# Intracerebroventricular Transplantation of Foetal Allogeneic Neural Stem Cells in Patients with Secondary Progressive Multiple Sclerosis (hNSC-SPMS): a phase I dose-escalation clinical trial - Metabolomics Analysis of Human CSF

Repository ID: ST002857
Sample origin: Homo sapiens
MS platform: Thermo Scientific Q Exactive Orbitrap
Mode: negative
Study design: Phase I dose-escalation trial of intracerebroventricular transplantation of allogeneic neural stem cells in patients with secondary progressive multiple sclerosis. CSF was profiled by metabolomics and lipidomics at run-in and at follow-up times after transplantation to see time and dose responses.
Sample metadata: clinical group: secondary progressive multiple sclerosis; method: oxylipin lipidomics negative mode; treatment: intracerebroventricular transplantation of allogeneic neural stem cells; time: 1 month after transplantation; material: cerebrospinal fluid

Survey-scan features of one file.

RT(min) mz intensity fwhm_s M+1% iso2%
5.71 191.0190 4.3e4 6 - -
5.71 101.9323 2.8e4 2 - -
5.71 419.0686 2.4e4 1 - -
5.72 255.1349 2.6e4 3 - -
5.72 739.1031 2.0e4 2 - -
5.73 521.1373 1.8e5 2 38 28
5.73 613.0761 1.2e5 3 55 52
5.74 795.1480 1.9e5 3 66 93
5.74 785.0547 9.8e4 4 70 91
5.74 749.0780 4.3e4 4 - -
5.74 204.1136 2.2e4 3 - -
5.75 659.0273 2.1e5 3 51 47
5.75 669.1210 1.3e5 2 - -
5.75 143.0451 9.6e4 4 - -
5.75 641.0141 4.8e4 6 - -
5.75 449.3122 3.0e4 2 - -
5.75 313.2385 4.2e4 1 - -
5.75 631.0788 2.1e4 2 - -
5.76 597.0804 1.3e5 2 59 33
5.76 669.4591 2.7e4 2 - -
5.76 702.0739 2.1e4 3 - -
5.76 701.1659 2.6e5 3 63 44
5.76 589.0701 1.0e5 2 - -
5.76 771.1163 1.0e5 2 71 56
5.76 590.0704 6.5e4 2 - -
5.76 477.3434 5.8e4 3 - -
5.76 735.0641 5.0e4 6 - -
5.76 642.0151 2.8e4 4 - -
5.77 642.1078 1.9e5 5 - -
5.77 696.1467 1.8e5 2 70 59
5.77 643.1054 1.6e5 4 44 -
5.77 423.0093 1.6e5 2 27 21
5.77 539.0928 1.3e5 2 48 28
5.77 465.0565 1.2e5 2 36 -
5.77 304.9644 1.2e5 2 - -
5.77 695.1659 9.8e4 3 - -
5.77 710.1654 7.8e4 2 66 54
5.77 681.1518 6.3e4 2 64 -
5.77 274.9719 4.1e4 2 - -
5.77 414.9975 4.1e4 3 - -
5.77 232.9243 3.1e4 2 - -
5.77 305.9638 2.4e4 2 - -
5.78 699.1485 1.2e5 3 54 -
5.78 347.0113 1.1e5 3 - -
5.78 571.1116 8.5e4 2 51 67
5.78 463.0954 8.0e4 1 37 -
5.78 715.1814 6.1e4 2 - -
5.78 389.0585 5.9e4 2 - -
5.78 415.0923 5.4e4 2 - -
5.78 453.0373 4.0e4 3 - -
5.78 343.0529 2.6e4 1 - -
5.78 113.0343 2.3e4 3 - -
5.78 199.1082 2.2e4 3 - -
5.78 224.0314 2.5e5 2 - -
5.78 773.2048 8.6e4 2 69 -
5.78 169.0337 7.4e4 2 - -
5.78 747.1685 5.9e4 2 66 -
5.78 393.0169 5.4e4 2 - -
5.78 688.1501 3.8e4 5 - -
5.78 301.0056 3.6e4 4 - -
5.78 680.1552 3.4e4 2 - -
5.78 121.0031 2.0e4 3 - -
5.79 164.8170 1.3e5 2 - -
5.79 522.3262 9.5e4 2 50 -
5.79 746.1677 6.3e4 2 - -
5.79 519.8354 5.1e4 3 - -
5.79 150.9878 3.2e4 5 - -
5.79 299.0510 2.1e4 3 - -
5.79 165.2616 2.2e5 3 - -
5.79 317.0718 7.1e4 2 - -
5.79 210.0658 6.5e4 5 - -
5.79 313.6580 5.5e4 2 - -
5.79 599.0603 4.2e4 4 - -
5.80 734.0960 2.1e5 1 62 50
5.80 490.9967 1.7e5 4 40 29
5.80 756.1145 1.6e5 1 58 40
5.80 164.8206 1.5e5 2 - -
5.80 519.8528 5.8e4 1 - -
5.80 759.1140 5.7e4 2 - -
5.80 323.2205 5.2e4 2 - -
5.80 587.5078 4.1e4 2 - -
5.80 312.5049 3.9e4 2 - -
5.80 403.3066 1.1e5 2 - -
5.80 613.5420 6.8e4 1 - -
5.80 120.0442 2.4e4 3 - -
5.81 447.0642 1.2e5 4 32 -
5.81 283.2643 7.2e4 2 - -
5.81 281.2488 5.9e4 1 - -
5.81 358.0137 2.5e4 4 - -
5.81 723.1253 7.5e4 2 63 -
5.81 222.6781 4.4e4 5 - -
5.81 238.6715 4.0e4 5 - -
5.82 685.1520 1.9e5 2 60 47
5.82 667.1417 1.4e5 4 - -
5.82 668.1422 1.1e5 2 - -
5.82 223.3761 7.7e4 5 - -
5.82 721.1276 7.0e4 2 - -
5.82 239.4460 6.4e4 5 - -
5.82 222.6827 5.9e4 5 - -
5.82 722.1282 5.4e4 2 - -
5.82 238.6764 5.2e4 2 - -
5.83 793.1692 1.8e5 2 - -
5.83 795.1671 1.6e5 2 57 35
5.83 794.1699 1.5e5 2 - -
5.83 206.9963 3.7e4 5 - -
5.83 114.0183 2.4e4 3 - -
5.83 625.1487 2.6e5 2 59 39
5.83 579.0699 1.9e5 3 47 25
5.83 715.1260 1.9e5 2 57 -
5.83 797.1268 1.8e5 2 79 75
5.83 761.1501 1.4e5 2 - -
5.83 762.1517 1.1e5 2 74 33
5.83 243.0532 6.3e4 3 - -
5.83 241.0390 6.1e4 13 - -
5.83 463.0590 4.1e4 3 - -
5.83 565.0164 3.7e4 4 - -
5.83 237.1242 2.3e4 3 - -
5.84 655.0669 8.8e4 2 54 48
5.84 581.1048 7.6e4 2 - -
5.84 283.0859 5.8e4 6 - -
5.84 657.1586 2.0e5 17 45 -
5.85 713.0547 4.6e4 3 - -
5.85 149.0457 4.2e4 7 - -
5.85 141.0295 2.4e4 13 - -
5.85 654.0871 1.6e5 6 - -
5.87 714.0561 3.1e4 3 - -
5.87 196.0720 2.3e4 3 - -
5.88 781.1151 1.8e5 2 45 27
5.88 779.1162 1.7e5 3 - -
5.88 780.1174 1.5e5 2 - -
5.88 283.2643 1.1e5 2 - -
5.88 270.1461 2.4e4 3 - -
5.88 151.0614 2.2e4 2 - -
5.88 369.3009 2.2e4 2 - -
5.89 773.2066 4.9e4 4 - -
5.89 774.2071 4.3e4 3 78 -
5.89 767.2087 4.1e4 3 - -
5.90 655.0876 1.1e5 5 50 -
5.90 723.1466 5.5e4 3 - -
5.90 564.1306 4.2e4 2 - -
5.90 591.6063 3.8e4 2 - -
5.90 766.2088 3.4e4 3 - -
5.90 719.1495 1.7e5 4 57 72
5.90 752.1943 9.5e4 2 58 63
5.90 563.1295 6.9e4 3 - -
5.90 594.6323 5.9e4 2 51 -
5.90 768.1896 3.3e4 2 - -
5.90 579.1615 2.5e4 3 - -
5.91 713.1474 3.3e4 2 - -
5.91 667.1417 1.0e5 3 - -
5.91 240.0637 8.1e4 5 - -
5.91 727.1101 4.3e4 3 - -
5.91 175.0697 2.0e4 4 - -
5.92 669.1439 3.9e4 3 - -
5.92 134.0110 2.1e4 2 - -
5.93 449.3126 3.9e4 4 - -
5.93 435.0822 2.9e4 18 - -
5.93 263.1515 2.2e4 4 - -
5.93 226.1194 2.1e4 5 - -
5.95 116.9273 2.6e4 12 - -
5.95 189.0411 2.2e4 4 - -
5.95 120.0079 2.1e4 5 - -
5.96 491.3595 5.9e4 5 - -
5.96 115.9194 3.3e4 33 - -
5.96 425.3638 2.4e4 2 - -
5.96 171.1018 2.2e4 5 - -
5.96 202.0729 2.2e4 3 - -
5.96 767.5322 3.1e4 2 - -
5.96 741.5160 2.6e4 2 - -
5.96 151.0613 2.0e4 6 - -
5.98 795.5636 4.6e4 3 - -
5.98 781.5478 4.0e4 2 - -
5.99 473.3999 3.3e4 2 - -
6.00 208.0974 2.6e4 8 - -
6.00 275.1515 2.3e4 7 - -
6.00 202.0729 2.3e4 10 - -
6.01 618.4775 6.7e4 4 37 -
6.01 171.1130 2.5e4 13 - -
6.02 200.0460 2.5e4 38 - -
6.02 196.0721 2.4e4 12 - -
6.02 214.0617 2.2e4 11 - -
6.02 153.0295 2.2e4 11 - -
6.02 225.0885 2.1e4 3 - -
6.04 117.0081 2.1e4 5 - -
6.05 113.0231 2.4e4 3 - -
6.05 497.0929 3.2e4 44 - -
6.05 194.0466 2.2e4 7 - -
6.06 174.0413 2.2e4 9 - -
6.06 156.0194 2.2e4 11 - -
6.06 262.1197 2.0e4 4 - -
6.07 166.0693 2.2e4 8 - -
6.07 160.0616 2.1e4 3 - -
6.07 157.0861 2.1e4 2 - -
6.07 163.0697 2.6e4 10 - -
6.07 242.0554 2.6e4 18 - -
6.07 185.0713 2.4e4 18 - -
6.07 211.0729 2.4e4 19 - -
6.07 205.0613 2.0e4 15 - -
6.09 191.0568 2.6e4 11 - -
6.09 176.0710 2.2e4 13 - -
